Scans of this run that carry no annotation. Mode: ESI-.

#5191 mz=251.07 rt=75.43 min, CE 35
251.19 100
207.16 17
233.08 15
223.18 13
209.25 6
214.95 5
208.09 5
195.21 5
234.90 4
222.09 4

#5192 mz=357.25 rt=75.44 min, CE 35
339.24 100
341.32 15
323.30 6
340.08 6
270.89 4
243.40 3
313.36 3
325.31 3
311.27 3
285.40 3

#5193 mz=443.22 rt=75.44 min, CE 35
425.16 100
384.13 74
397.43 62
406.23 41
389.19 37
399.37 37
387.65 37
343.55 27
358.33 24
355.44 22

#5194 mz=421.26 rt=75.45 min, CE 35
403.20 100
357.44 100
375.04 58
377.21 30
339.28 28
404.05 17
313.35 16
333.46 14
385.45 14
325.32 10

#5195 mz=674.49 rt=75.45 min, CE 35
656.01 100
628.21 99
365.93 31
630.05 29
534.01 27
410.34 26
631.31 25
638.49 23
542.46 23
408.02 22

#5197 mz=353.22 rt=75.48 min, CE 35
335.22 100
337.29 20
259.32 14
297.26 6
308.99 5
285.25 4
307.23 4
293.43 4
271.12 4
265.24 3

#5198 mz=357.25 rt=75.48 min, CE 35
339.26 100
341.36 18
323.31 5
299.36 5
313.30 5
185.12 4
311.13 3
269.13 3
297.36 3
271.29 3

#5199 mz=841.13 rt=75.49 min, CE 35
822.41 100
823.17 99
794.64 90
704.87 85
802.38 69
412.31 68
747.91 67
313.14 60
823.89 29
416.24 27

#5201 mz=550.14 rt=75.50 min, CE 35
454.14 100
219.83 88
514.19 59
532.18 29
201.93 20
505.17 13
460.45 11
289.40 10
259.51 7
489.76 7

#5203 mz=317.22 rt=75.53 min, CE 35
299.23 100
270.84 2

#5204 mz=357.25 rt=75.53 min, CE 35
339.29 100
341.31 19
313.08 6
285.32 5
323.30 3
269.17 3
257.13 2
311.07 2
297.16 2
215.22 2

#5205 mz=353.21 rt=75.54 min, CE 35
335.35 100
337.33 19
307.20 8
259.27 6
336.35 4
309.17 4
257.28 3
271.21 2
283.20 2
311.34 2

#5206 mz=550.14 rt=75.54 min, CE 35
454.29 100
219.95 70
514.18 45
532.05 37
201.71 23
504.25 10
505.78 9
533.03 8
506.52 7
494.45 6

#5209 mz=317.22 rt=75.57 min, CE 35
299.24 100
301.19 5

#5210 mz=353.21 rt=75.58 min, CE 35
335.29 100
337.36 35
259.22 15
309.14 10
229.10 4
317.20 3
319.51 3
199.20 3
336.14 3
293.19 3

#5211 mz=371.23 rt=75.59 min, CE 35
353.31 100
355.21 7
335.25 6
326.99 6
277.29 3
301.50 2
329.89 2
325.23 2

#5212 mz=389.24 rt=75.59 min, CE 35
371.27 100
303.29 33
275.24 26
353.26 22
233.15 22
247.26 20
261.25 18
289.18 15
301.17 14
325.35 13

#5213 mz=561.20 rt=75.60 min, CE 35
542.85 100
384.27 83
328.67 66
495.20 65
446.44 45
515.48 43
523.18 42
526.31 42
295.15 40
524.23 36

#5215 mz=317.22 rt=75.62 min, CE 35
299.26 100
301.28 5

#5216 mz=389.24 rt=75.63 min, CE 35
371.25 100
275.19 31
233.11 28
289.37 18
353.33 16
247.21 12
372.18 11
219.13 11
261.63 10
260.97 10

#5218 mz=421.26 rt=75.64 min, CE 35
357.33 100
375.09 68
403.36 63
343.40 49
339.39 38
325.41 33
384.17 33
382.98 31
266.96 31
134.88 30

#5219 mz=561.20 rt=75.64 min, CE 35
515.11 100
543.10 68
525.28 20
543.93 20
499.69 18
484.32 16
337.20 14
526.22 10
504.72 10
375.39 10

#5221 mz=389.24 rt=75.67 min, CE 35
371.36 100
275.23 32
261.11 30
289.31 23
343.29 23
372.36 19
353.24 16
233.27 14
247.35 13
303.33 10

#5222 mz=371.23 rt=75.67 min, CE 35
353.24 100
325.26 5
335.24 4
327.39 4
339.37 3
313.30 3
337.29 3
311.30 3
277.16 2
355.37 2

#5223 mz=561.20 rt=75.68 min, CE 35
514.94 100
543.37 14
507.15 14
515.81 13
523.39 13
260.89 12
481.14 12
395.64 11
356.48 10
542.39 10

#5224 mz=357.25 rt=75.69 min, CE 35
341.28 100
343.37 6
342.39 4
315.15 2
321.68 2

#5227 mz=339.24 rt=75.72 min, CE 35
321.37 100
295.17 14
323.21 13
182.96 10
311.33 4
245.20 3
312.07 3
159.10 2
271.29 2

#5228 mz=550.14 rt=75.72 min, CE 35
454.20 100
219.91 86
514.19 25
513.52 23
201.86 12
522.37 12
460.03 9
411.25 9
532.19 9
482.08 9

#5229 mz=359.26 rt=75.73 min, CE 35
341.33 100
343.37 12
285.23 4
315.11 3
325.34 3
313.25 2

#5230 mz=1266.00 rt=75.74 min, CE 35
1105.92 100
953.26 25
1005.97 11
786.82 9
906.08 7

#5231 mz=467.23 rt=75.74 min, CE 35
449.31 100
450.31 51
409.43 20
405.29 18
395.74 15
431.09 14
398.93 11
423.34 10
420.98 6
365.98 6

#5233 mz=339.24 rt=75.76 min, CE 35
321.23 100
323.32 23
295.26 14
183.01 5
271.24 5
243.99 4
303.53 3
322.12 3
255.19 2

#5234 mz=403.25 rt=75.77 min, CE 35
385.40 100
357.21 67
386.07 16
339.55 12
387.25 11
388.63 10
307.90 8
364.90 8
313.40 6
135.07 6

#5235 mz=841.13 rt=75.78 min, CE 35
794.48 100
757.01 68
767.16 54
627.94 50
823.68 48
822.72 34
552.57 32
393.59 30
373.00 27
650.38 26

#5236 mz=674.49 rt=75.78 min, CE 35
656.10 100
628.01 32
638.42 24
255.26 20
656.80 15
379.30 13
620.71 12
620.08 10
583.19 9
602.54 8

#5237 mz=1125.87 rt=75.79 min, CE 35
1108.33 100
1103.05 96
1083.35 72
659.24 29

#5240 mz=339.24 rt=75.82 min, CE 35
321.26 100
323.35 14
295.21 7
182.77 6
311.03 4

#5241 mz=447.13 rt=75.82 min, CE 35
429.17 100
347.19 93
403.28 83
148.92 77
417.29 72
411.14 51
389.39 50
158.94 41
401.32 31
433.18 26

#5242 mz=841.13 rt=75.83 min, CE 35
823.18 100
379.04 91
781.41 73
796.07 51
794.34 45
440.28 38
796.81 33
507.24 30
643.08 29
319.47 26

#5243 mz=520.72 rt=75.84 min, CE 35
474.14 100
502.96 65
485.16 34
332.47 28
482.09 28
484.16 22
424.42 22
476.05 21
399.77 20
441.30 18

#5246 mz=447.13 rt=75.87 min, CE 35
417.23 100
429.16 79
347.09 75
267.14 44
148.98 44
158.99 42
432.13 32
179.08 29
389.34 23
411.17 21

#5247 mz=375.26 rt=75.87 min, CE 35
357.24 100
329.03 12
359.00 11
339.14 8
330.90 7
343.50 4
313.24 4
357.98 4
124.87 3
263.24 3

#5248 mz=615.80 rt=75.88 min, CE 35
596.89 100
597.90 75
579.00 36
511.22 33
456.25 30
570.07 25
569.14 23
580.31 23
571.03 23
568.22 21

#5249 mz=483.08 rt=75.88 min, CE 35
439.37 100
437.20 77
465.43 66
448.16 43
447.31 34
421.22 32
463.67 31
367.22 31
410.14 30
446.23 30

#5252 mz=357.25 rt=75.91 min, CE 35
339.24 100
341.28 16
323.22 7
285.32 5
171.14 4
313.22 4
311.26 4
243.17 3
340.07 3
245.18 3

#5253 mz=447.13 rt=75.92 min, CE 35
417.31 100
347.12 40
429.29 34
149.02 27
432.29 23
158.91 22
403.29 18
267.07 16
225.14 15
358.95 15

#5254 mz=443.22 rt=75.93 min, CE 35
397.09 100
387.41 87
425.42 84
407.36 57
408.34 54
415.35 47
371.34 41
385.51 39
242.98 32
399.96 31

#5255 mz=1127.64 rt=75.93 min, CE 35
1109.06 100
956.84 73
1011.06 28
349.01 19

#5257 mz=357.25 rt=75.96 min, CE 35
339.27 100
341.27 10
323.30 8
285.32 5
243.12 4
311.22 3
340.40 3
229.11 3
273.26 2
263.35 2

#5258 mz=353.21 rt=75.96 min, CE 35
335.23 100
337.34 21
259.31 16
283.24 4
311.26 4
309.30 4
317.53 4
297.26 4
257.24 4
307.06 3

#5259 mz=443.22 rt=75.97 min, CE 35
353.40 100
335.24 91
425.25 90
399.06 84
407.17 58
387.51 33
397.45 30
385.86 28
406.05 25
299.55 24

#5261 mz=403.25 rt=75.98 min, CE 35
385.29 100
339.36 49
357.32 18
366.98 11
359.76 11
283.20 10
356.69 9
279.99 9
386.34 9
365.26 8

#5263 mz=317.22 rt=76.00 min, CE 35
299.24 100

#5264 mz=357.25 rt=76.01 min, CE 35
339.27 100
341.34 13
323.28 8
311.15 5
313.05 5
285.23 5
340.33 4
271.34 3
257.26 3
187.03 2

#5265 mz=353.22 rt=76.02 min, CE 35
335.19 100
337.26 22
259.25 10
309.18 9
311.12 6
261.38 4
284.89 3
293.11 3
239.10 2
318.11 2

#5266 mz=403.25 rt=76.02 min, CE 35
385.16 100
357.11 90
335.25 25
339.41 23
349.14 21
365.05 18
367.25 17
375.49 15
385.97 14
387.07 14

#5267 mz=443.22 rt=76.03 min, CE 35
424.77 100
425.45 66
387.31 58
397.31 47
407.30 45
337.31 33
399.34 31
408.33 30
398.74 30
280.98 25

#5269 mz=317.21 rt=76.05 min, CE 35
299.25 100
301.21 3

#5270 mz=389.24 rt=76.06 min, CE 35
371.31 100
247.10 25
345.20 24
303.32 22
275.27 20
261.15 17
289.27 17
353.14 15
301.37 13
233.30 13

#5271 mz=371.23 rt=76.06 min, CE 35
353.29 100
335.39 8
325.27 4
327.24 3
203.02 3
213.13 3
227.21 3
311.43 3
215.03 2

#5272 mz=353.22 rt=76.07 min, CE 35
335.32 100
337.22 31
259.29 13
309.19 5
317.25 4
307.12 4
277.37 4
243.17 3
336.26 3
297.30 3

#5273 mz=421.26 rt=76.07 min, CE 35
403.25 100
357.44 56
339.17 25
386.30 25
377.21 24
377.93 16
325.10 15
375.10 14
383.10 12
209.11 11

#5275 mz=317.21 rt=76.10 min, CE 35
299.21 100
301.23 3

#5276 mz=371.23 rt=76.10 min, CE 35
353.26 100
327.33 4
339.33 4
325.15 4
335.39 3
355.36 3

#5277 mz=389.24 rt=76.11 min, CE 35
371.38 100
261.20 35
275.18 31
289.25 28
370.64 25
205.05 18
233.20 16
247.21 15
303.31 15
353.27 14

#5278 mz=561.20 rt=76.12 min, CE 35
543.14 100
514.23 90
542.46 80
537.54 60
524.55 59
515.33 49
399.58 48
391.07 43
261.12 35
471.45 33

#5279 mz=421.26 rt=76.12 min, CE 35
357.26 100
325.25 67
403.36 67
375.04 58
339.43 51
376.94 33
323.14 22
153.13 22
416.71 21
265.42 20

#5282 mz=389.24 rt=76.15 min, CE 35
371.32 100
275.04 34
261.16 31
233.15 25
345.08 23
289.17 18
303.28 18
373.39 16
247.34 15
204.97 13

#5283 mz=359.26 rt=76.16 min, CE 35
341.27 100
343.33 11
325.23 4
313.34 3
314.89 3

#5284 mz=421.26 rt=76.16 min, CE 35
375.14 100
357.23 90
403.14 72
339.44 58
404.10 56
321.54 52
377.24 49
359.39 35
325.23 31
239.15 28

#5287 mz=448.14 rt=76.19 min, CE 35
417.20 100
347.13 69
149.03 45
432.27 31
431.27 29
418.31 27
412.12 26
158.90 20
179.05 17
267.21 16

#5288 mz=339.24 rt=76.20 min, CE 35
321.27 100
323.36 13
295.20 7
183.03 6
271.36 3
225.04 2

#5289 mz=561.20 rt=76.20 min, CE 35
515.10 100
514.34 94
429.20 85
543.16 82
542.49 64
561.20 62
524.56 59
250.19 29
419.30 25
515.72 22

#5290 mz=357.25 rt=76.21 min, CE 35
341.34 100
343.34 15
324.71 4
313.17 3
314.98 3
342.44 2
323.04 2
325.41 2

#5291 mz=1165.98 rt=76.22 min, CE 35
1006.09 100
905.92 13
1147.92 11
1124.53 6
1121.80 6
1119.85 4
1141.79 4
452.14 4
1082.36 2

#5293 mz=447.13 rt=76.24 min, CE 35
417.26 100
347.14 60
149.03 48
447.26 31
418.23 28
432.18 22
158.98 17
348.19 17
431.18 15
179.12 14

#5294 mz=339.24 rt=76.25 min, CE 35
321.25 100
323.35 27
322.13 7
295.31 6
182.81 6
268.45 5
311.76 3
184.14 3
169.73 3
187.37 3

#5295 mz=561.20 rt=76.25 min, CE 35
515.39 100
514.40 66
202.19 38
550.85 24
543.20 24
561.01 23
501.93 22
503.39 19
542.42 18
495.00 18

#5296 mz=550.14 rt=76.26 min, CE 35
454.16 100
514.21 65
219.88 52
503.30 24
531.69 16
512.15 13
540.78 11
504.23 9
201.71 9
479.23 9

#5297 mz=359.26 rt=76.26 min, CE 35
341.41 100
340.66 11
343.09 9
323.14 4
313.24 3
299.36 3
315.04 2

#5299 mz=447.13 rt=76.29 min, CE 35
417.22 100
149.01 50
347.22 45
432.29 28
418.25 23
158.92 22
178.98 18
431.25 13
401.11 11
241.05 9

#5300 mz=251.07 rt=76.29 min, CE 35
251.20 100
233.20 17
207.25 11
223.19 10
222.10 10
208.16 5
178.83 5
209.12 4
195.20 4
152.90 3

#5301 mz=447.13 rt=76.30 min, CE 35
417.19 100
149.04 49
347.18 43
432.21 29
431.08 24
158.96 19
418.30 16
241.02 14
267.19 12
447.20 12

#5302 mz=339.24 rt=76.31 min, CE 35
321.24 100
323.26 22
183.06 12
295.13 10
321.97 6
303.13 3
293.19 3
211.42 2
284.66 2

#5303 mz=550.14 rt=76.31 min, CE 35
219.85 100
454.24 87
514.46 52
513.73 38
532.16 28
505.58 22
443.13 15
540.92 15
381.28 12
531.34 11

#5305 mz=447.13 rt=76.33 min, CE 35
417.22 100
347.26 64
149.02 60
432.24 33
418.29 30
158.98 21
178.98 15
267.19 14
431.25 12
225.08 9

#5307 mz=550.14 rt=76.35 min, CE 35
219.88 100
454.20 89
532.33 35
514.18 29
482.13 17
201.60 16
527.23 13
491.40 11
511.91 9
478.21 8

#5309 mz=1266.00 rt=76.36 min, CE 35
1247.63 100
1105.90 74
1229.19 63
1006.04 52
926.84 24
1221.40 23
1182.75 6

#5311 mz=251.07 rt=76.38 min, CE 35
251.17 100
209.22 22
207.09 21
223.18 11
208.08 10
222.17 8
233.23 7
195.18 7
181.08 4
206.25 3

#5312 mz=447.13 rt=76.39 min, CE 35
417.32 100
347.26 50
148.94 39
432.17 34
158.91 27
431.22 20
267.19 19
225.05 16
418.21 16
367.34 14

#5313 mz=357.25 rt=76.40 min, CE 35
339.20 100
341.32 18
323.23 8
313.08 4
321.26 3
311.27 3
263.34 3
257.32 3
285.25 3
295.37 3

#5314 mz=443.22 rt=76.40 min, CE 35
424.91 100
407.00 90
425.89 56
397.17 51
399.10 46
371.25 39
387.31 33
355.07 23
335.41 22
408.15 20

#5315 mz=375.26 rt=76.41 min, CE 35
357.42 100
359.29 47
343.22 29
339.44 24
356.47 17
331.40 14
329.38 12
340.96 7
355.48 7
245.22 7

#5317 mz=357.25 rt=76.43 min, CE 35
339.25 100
341.24 16
323.30 11
311.21 5
321.14 4
340.29 3
271.24 2
297.32 2
263.35 2

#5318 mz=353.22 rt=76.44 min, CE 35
335.41 100
307.35 20
259.20 13
337.14 10
344.39 9
317.27 8
309.15 7
253.13 6
310.36 4
193.10 4

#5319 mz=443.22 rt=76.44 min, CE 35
425.30 100
399.40 56
407.12 54
387.20 50
397.14 46
335.25 33
408.25 33
241.22 29
424.45 24
209.10 20

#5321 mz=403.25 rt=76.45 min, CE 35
385.30 100
357.16 73
359.34 15
152.96 13
339.38 10
199.07 8
341.40 7
187.17 7
367.07 6
371.18 5

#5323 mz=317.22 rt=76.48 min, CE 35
299.27 100

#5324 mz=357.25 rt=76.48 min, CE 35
339.24 100
341.26 26
323.29 7
339.98 3
273.26 3
315.27 3
313.17 3
297.37 3
325.40 3
227.25 3

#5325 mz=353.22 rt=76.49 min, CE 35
335.24 100
337.31 33
259.28 12
317.23 4
309.38 4
273.51 4
325.08 3
310.83 2
262.86 2
243.20 2

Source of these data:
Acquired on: LTQ-FT (Thermo Fisher Scientific)
Run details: blank or medium control
Data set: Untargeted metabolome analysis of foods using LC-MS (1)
